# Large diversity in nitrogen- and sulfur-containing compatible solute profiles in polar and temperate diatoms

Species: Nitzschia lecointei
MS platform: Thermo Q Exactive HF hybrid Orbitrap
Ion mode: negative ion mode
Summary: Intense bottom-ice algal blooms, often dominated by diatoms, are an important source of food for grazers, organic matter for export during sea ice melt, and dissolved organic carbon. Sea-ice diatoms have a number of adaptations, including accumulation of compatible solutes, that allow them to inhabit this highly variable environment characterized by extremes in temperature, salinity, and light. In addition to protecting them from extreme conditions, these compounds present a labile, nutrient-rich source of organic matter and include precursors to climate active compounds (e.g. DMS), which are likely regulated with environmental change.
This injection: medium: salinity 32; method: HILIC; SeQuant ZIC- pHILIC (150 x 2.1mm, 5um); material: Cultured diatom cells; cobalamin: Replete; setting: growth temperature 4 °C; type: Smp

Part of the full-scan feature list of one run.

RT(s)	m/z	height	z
1137	134.071	2.9e5	-
1137	67.029	2.8e5	-
1137	152.046	2.3e5	-
1137	96.055	2.2e5	-
1137	76.003	2.1e5	-
1137	202.073	2.1e5	-
1137	110.043	2.0e5	-
1137	128.034	1.5e5	-
1137	108.056	1.5e5	-
1137	179.057	1.5e5	-
1137	127.050	1.5e5	-
1137	133.059	1.2e5	-
1139	61.027	3.1e5	-
1139	114.935	1.4e5	-
1140	89.013	2.1e5	-
1140	119.024	2.1e5	-
1141	117.019	1.5e5	-
1141	136.939	1.1e5	-
1141	72.992	1.1e5	-
1142	96.969	1.1e5	-
1143	141.000	1.3e5	-
1143	143.107	1.3e5	-
1143	166.054	1.2e5	-
1144	123.019	1.6e5	-
1145	135.944	1.9e5	-
1145	191.975	1.1e5	-
1146	60.957	3.5e5	-
1147	94.029	2.1e5	-
1147	173.046	2.1e5	-
1147	190.073	2.0e5	-
1147	164.082	1.4e5	-
1147	238.948	1.3e5	-
1147	119.060	1.3e5	-
1150	113.023	1.2e5	-
1151	115.075	1.3e5	-
1152	115.039	1.5e5	-
1152	90.009	6.0e5	-
1152	93.008	3.2e5	-
1152	172.062	2.3e5	-
1152	135.055	2.1e5	-
